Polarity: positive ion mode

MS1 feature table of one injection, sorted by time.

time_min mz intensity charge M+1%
3.98 672.167 3.0e3 - -
3.99 219.896 4.5e3 - -
4.00 257.979 6.1e3 - -
4.01 198.939 1.3e4 - -
4.01 316.054 1.3e4 - -
4.01 337.201 4.7e3 - -
4.01 100.112 4.3e3 - -
4.02 232.135 5.9e3 - -
4.02 845.457 4.0e3 2 147
4.03 251.123 1.6e4 1 11
4.03 786.599 6.4e3 - -
4.03 845.708 5.8e3 2 76
4.03 907.200 3.3e3 - -
4.04 787.604 3.5e3 - -
4.05 651.949 3.7e3 - -
4.05 414.336 2.1e4 1 26
4.05 814.683 5.5e3 2 54
4.05 814.434 3.5e3 2 149
4.05 652.150 3.4e3 - -
4.06 462.267 2.1e4 1 25
4.06 554.245 2.0e4 1 25
4.06 480.278 5.7e3 1 26
4.06 389.192 5.2e3 - -
4.06 810.598 3.0e3 3 92
4.06 538.273 5.3e3 1 31
4.08 219.896 4.1e3 - -
4.09 365.193 6.0e3 - -
4.10 427.267 6.6e3 1 24
4.10 219.899 4.4e3 - -
4.12 303.231 6.0e3 1 19
4.13 296.117 5.9e3 - -
4.13 299.110 1.2e4 1 13
4.14 272.936 9.5e3 - -
4.14 833.466 1.3e4 2 63
4.14 833.718 1.1e4 - -
4.14 375.213 9.4e3 1 24
4.14 833.215 6.4e3 1 71
4.15 997.204 3.9e3 3 175
4.16 387.212 3.1e3 - -
4.20 213.146 4.7e3 - -
4.21 471.183 8.1e3 1 19
4.21 257.975 6.3e3 - -
4.22 261.110 1.2e4 - -
4.22 147.034 3.0e3 - -
4.23 226.182 3.7e3 - -
4.23 829.964 5.1e3 2 67
4.23 357.137 4.8e3 - -
4.23 829.713 3.2e3 2 137
4.24 272.933 1.0e4 - -
4.24 373.218 3.1e3 - -
4.25 257.979 5.9e3 - -
4.26 307.181 9.2e3 1 22
4.26 363.177 3.3e3 - -
4.26 314.135 6.8e3 1 21
4.27 470.136 6.2e3 1 23
4.27 356.078 3.4e3 - -
4.28 479.141 1.4e4 1 18
4.28 439.163 8.3e3 - -
4.28 435.380 6.2e3 - -
4.28 189.119 3.7e3 - -
4.29 290.074 1.4e4 - -
4.29 292.073 7.3e3 1 13
4.29 365.193 3.4e3 - -
4.30 202.217 1.3e4 1 13
4.30 407.201 3.3e3 - -
4.30 277.216 4.6e3 - -
4.30 295.225 4.5e3 - -
4.31 353.227 1.3e4 1 18
4.31 369.196 1.2e4 1 18
4.31 185.113 4.4e3 - -
4.32 245.135 7.7e3 - -
4.32 257.975 5.9e3 1 20
4.32 935.317 3.9e3 1 64
4.34 219.899 4.6e3 - -
4.34 221.160 3.0e3 - -
4.35 199.181 2.3e4 1 12
4.36 363.178 8.6e3 1 16
4.36 262.236 8.0e3 - -
4.36 602.309 7.5e3 1 25
4.37 588.215 3.9e3 - -
4.37 337.251 1.4e4 1 23
4.37 448.305 1.2e4 1 26
4.37 273.149 6.7e3 2 32
4.37 485.290 4.9e3 2 53
4.37 519.226 4.7e3 - -
4.37 261.640 4.5e3 - -
4.37 572.247 4.0e3 1 39
4.37 319.239 3.9e3 - -
4.37 520.234 3.5e3 - -
4.37 412.493 3.4e3 - -
4.37 315.124 3.2e3 2 61
4.37 292.121 3.2e3 - -
4.37 389.190 3.1e3 - -
4.37 253.636 3.0e3 - -
4.38 255.137 3.4e3 - -
4.38 264.141 3.0e3 - -
4.38 414.299 2.4e4 1 21
4.39 373.198 3.0e3 - -
4.39 163.074 5.5e3 - -
4.40 245.135 1.1e4 - -
